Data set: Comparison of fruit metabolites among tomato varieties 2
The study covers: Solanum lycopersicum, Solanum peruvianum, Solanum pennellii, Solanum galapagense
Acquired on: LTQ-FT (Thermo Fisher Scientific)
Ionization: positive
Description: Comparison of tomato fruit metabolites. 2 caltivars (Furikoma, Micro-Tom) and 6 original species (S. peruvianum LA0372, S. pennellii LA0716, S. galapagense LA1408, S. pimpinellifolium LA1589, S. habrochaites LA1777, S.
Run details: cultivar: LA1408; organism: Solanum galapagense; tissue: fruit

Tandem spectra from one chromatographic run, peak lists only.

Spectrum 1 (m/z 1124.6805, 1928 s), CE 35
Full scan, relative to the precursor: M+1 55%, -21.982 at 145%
1066.634 100,
1065.779 33,
1106.608 25,
995.568 7,
1105.659 5,
1096.638 4,
1067.740 3,
1038.624 3,
994.538 3

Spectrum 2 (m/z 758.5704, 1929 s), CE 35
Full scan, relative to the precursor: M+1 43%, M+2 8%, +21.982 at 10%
496.441 100,
502.351 57,
478.239 40,
617.489 25,
265.164 16,
737.041 12,
283.319 11,
520.182 10,
355.291 9,
427.252 8,
478.901 7,
281.180 6,
429.015 6,
693.216 6,
596.334 5,
311.380 3,
612.419 3,
575.537 2

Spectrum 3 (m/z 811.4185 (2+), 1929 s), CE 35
736.941 100,
680.196 36,
680.946 16,
788.476 14,
1165.511 14,
666.230 11,
722.802 8,
793.607 7,
1066.469 6,
1222.515 6,
737.904 6,
1164.542 6,
728.139 5,
666.968 5,
723.536 4,
995.432 4,
1166.482 4,
1065.595 4

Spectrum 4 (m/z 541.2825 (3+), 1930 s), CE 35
736.560 100,
491.345 13,
509.697 9,
680.041 6,
525.734 4,
497.904 4,
737.405 2,
582.931 2

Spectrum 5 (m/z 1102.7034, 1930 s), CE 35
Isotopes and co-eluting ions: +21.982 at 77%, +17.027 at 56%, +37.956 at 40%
666.327 100,
665.213 88,
1084.679 61,
648.340 33,
1044.264 33,
486.275 30,
647.269 25,
893.443 22,
485.376 19,
892.547 13,
971.427 13,
607.410 10,
339.275 8,
608.396 8,
504.248 7,
620.295 6,
891.591 6,
860.199 5

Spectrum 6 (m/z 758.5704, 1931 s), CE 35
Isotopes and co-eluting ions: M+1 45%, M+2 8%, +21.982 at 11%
496.407 100,
502.432 68,
478.248 57,
740.661 36,
708.827 29,
714.432 16,
616.377 13,
566.312 11,
520.117 11,
697.773 11,
573.410 9,
422.326 9,
618.146 9,
253.159 7,
355.039 6,
416.247 4,
281.300 4

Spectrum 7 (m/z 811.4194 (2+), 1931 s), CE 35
736.741 100,
680.223 61,
737.424 50,
1165.566 25,
722.970 20,
788.309 19,
680.984 19,
789.057 17,
793.595 15,
666.260 13,
1222.546 11,
1066.462 9,
1164.447 8,
802.133 7,
1166.465 7,
995.391 7,
728.196 6,
1065.393 4

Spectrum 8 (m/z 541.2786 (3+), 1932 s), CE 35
736.382 100,
737.013 51,
491.344 15,
509.745 15,
525.610 9,
679.952 6,
497.926 6,
582.845 5,
481.979 2,
456.276 2

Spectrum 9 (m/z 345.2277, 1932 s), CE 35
327.172 100,
309.373 44,
277.138 42,
156.130 11,
299.141 10,
295.098 8,
212.888 7,
281.270 7,
328.367 6,
295.859 6,
276.163 5,
336.272 5,
280.204 5,
261.319 5,
215.244 4,
273.328 4,
264.156 4,
155.186 4

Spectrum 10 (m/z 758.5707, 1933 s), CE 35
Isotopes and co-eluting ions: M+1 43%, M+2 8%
478.431 100,
496.422 61,
502.489 46,
742.326 28,
616.501 19,
631.221 16,
575.650 16,
429.038 11,
570.248 9,
633.648 9,
738.521 9,
653.665 8,
610.334 8,
421.780 7,
695.541 6,
561.311 6,
584.369 4,
740.550 4

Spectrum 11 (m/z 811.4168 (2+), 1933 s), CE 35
736.781 100,
680.354 65,
737.484 38,
788.491 23,
1165.536 17,
723.046 16,
666.506 12,
793.719 12,
1164.510 10,
1222.505 9,
728.122 8,
1066.482 7,
1166.561 6,
665.758 4,
1065.363 4,
801.958 4,
681.352 4,
995.464 4

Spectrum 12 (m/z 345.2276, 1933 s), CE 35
327.160 100,
309.196 28,
328.196 19,
211.195 8,
155.161 8,
277.073 8,
229.079 8,
147.043 7,
276.063 7,
299.095 7,
303.342 6,
294.945 6,
155.993 6,
317.144 5,
146.156 5,
317.909 5,
213.139 5,
282.140 5

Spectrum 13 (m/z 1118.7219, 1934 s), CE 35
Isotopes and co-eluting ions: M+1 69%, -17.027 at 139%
956.356 100,
794.387 90,
785.713 64,
1063.656 55,
949.246 41,
1082.438 40,
902.806 39,
1004.466 26,
919.727 23,
649.218 22,
938.684 20,
544.390 20,
971.404 18,
485.574 17,
744.505 13

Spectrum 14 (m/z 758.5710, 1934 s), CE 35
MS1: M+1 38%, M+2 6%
496.333 100,
502.222 53,
575.523 16,
638.271 10,
478.413 10,
422.319 8,
739.339 8,
604.716 8,
740.262 6,
428.972 6,
620.383 6,
595.501 5,
502.904 5,
596.281 4,
419.188 4,
684.123 3

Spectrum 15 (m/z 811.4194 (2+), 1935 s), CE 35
736.775 100,
680.193 53,
737.448 30,
788.460 24,
1165.478 18,
680.884 15,
722.790 13,
666.204 12,
1164.459 11,
793.990 9,
1222.568 8,
728.039 7,
1066.547 7,
1166.608 6,
1065.562 5,
666.991 4,
802.060 4,
1221.455 4

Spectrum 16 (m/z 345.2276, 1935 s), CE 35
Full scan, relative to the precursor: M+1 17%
327.120 100,
276.898 50,
309.275 26,
271.304 20,
328.369 15,
172.909 11,
299.066 9,
281.190 9,
155.086 8,
231.194 7,
156.156 7,
336.364 6,
151.194 6,
304.064 6,
256.320 6,
228.158 5,
270.215 5,
264.158 5

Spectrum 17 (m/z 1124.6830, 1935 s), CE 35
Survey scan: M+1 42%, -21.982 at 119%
1066.605 100,
1106.552 26,
1065.776 11,
995.618 7,
1096.542 5,
1038.660 3,
1067.639 3,
994.738 2,
864.507 2

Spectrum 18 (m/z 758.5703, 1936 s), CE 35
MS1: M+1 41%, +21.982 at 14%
502.477 100,
478.481 49,
575.651 29,
669.362 23,
496.295 20,
547.323 16,
573.650 14,
741.308 11,
576.653 11,
733.354 10,
422.234 9,
464.147 7,
617.372 7,
740.036 5,
665.630 4,
340.933 4

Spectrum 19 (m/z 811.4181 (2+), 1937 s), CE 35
736.801 100,
680.473 51,
737.467 33,
788.462 24,
1165.497 22,
723.176 16,
666.578 14,
1164.476 10,
1066.421 9,
794.083 8,
679.771 8,
1166.541 7,
1222.651 7,
665.972 6,
722.520 6,
1065.431 5,
681.440 5,
793.360 4

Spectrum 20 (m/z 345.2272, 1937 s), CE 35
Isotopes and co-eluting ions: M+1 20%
327.328 100,
277.121 32,
309.193 27,
317.042 19,
328.290 15,
155.058 14,
326.713 9,
276.232 8,
163.092 7,
284.953 4,
203.212 4,
217.151 4,
288.836 4,
318.172 4,
187.063 4,
301.295 3,
323.230 3,
197.239 3

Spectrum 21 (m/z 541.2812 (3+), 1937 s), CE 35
736.519 100,
491.367 13,
509.777 9,
525.637 6,
680.064 5,
497.762 3,
582.908 2

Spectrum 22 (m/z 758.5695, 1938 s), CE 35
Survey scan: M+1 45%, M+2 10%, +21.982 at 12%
615.639 100,
502.359 83,
478.481 78,
496.440 38,
596.348 36,
520.140 21,
676.748 15,
575.745 14,
506.193 11,
325.157 9,
252.119 9,
617.646 8,
505.326 6

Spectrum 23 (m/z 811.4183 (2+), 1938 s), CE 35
737.010 100,
680.542 44,
723.105 20,
788.506 18,
1165.455 18,
736.315 13,
793.630 12,
679.862 10,
737.978 10,
666.163 9,
1222.568 8,
1164.482 8,
1066.399 7,
728.039 7,
1166.479 6,
667.032 5,
1065.414 4,
995.482 4

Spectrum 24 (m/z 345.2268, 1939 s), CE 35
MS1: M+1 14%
327.288 100,
277.198 44,
328.336 28,
309.274 23,
255.216 16,
301.347 15,
300.055 13,
299.299 12,
317.901 12,
264.155 11,
156.092 8,
335.842 8,
302.039 8,
253.084 7,
254.236 6,
326.384 6,
213.136 6,
243.177 5

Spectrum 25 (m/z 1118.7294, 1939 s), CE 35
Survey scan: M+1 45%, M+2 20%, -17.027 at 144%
1093.119 100,
600.666 52,
1071.552 44,
956.480 42,
575.636 32,
920.311 20,
793.535 20,
1004.576 19,
984.648 18,
866.146 10

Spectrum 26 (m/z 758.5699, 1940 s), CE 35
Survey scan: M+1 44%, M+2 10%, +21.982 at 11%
502.285 100,
496.221 79,
628.317 32,
478.312 31,
734.824 22,
426.836 11,
740.050 9,
519.917 9,
520.649 8,
435.809 8,
616.603 6,
417.215 5,
682.392 4,
575.453 4

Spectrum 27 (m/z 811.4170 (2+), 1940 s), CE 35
736.801 100,
680.470 57,
737.475 47,
788.629 24,
722.927 19,
1165.525 19,
666.339 16,
679.742 12,
1164.640 11,
793.730 11,
1222.500 9,
1066.504 8,
1065.455 6,
995.580 6,
666.994 6,
1166.477 6,
779.904 5,
728.475 5

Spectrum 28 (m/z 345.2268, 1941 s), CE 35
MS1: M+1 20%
327.156 100,
277.013 36,
328.276 18,
273.051 17,
309.345 16,
299.129 15,
303.328 11,
264.179 10,
292.964 8,
225.062 8,
287.223 8,
304.023 7,
275.995 7,
275.201 6,
280.193 6,
156.167 6,
233.129 5,
247.121 5

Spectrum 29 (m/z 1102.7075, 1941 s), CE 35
666.310 100,
665.300 69,
1084.492 41,
1044.483 33,
648.309 31,
486.244 18,
485.391 17,
608.430 14,
647.279 13,
892.473 12,
504.269 9,
339.176 8,
971.425 7,
893.395 6,
487.143 6,
607.360 5,
357.104 4,
1074.237 4

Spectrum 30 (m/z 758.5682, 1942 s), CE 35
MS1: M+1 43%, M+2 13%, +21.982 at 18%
478.220 100,
736.063 48,
575.433 39,
271.102 35,
496.246 34,
502.270 32,
740.244 30,
726.227 30,
476.446 18,
596.095 15,
377.035 14,
520.383 10
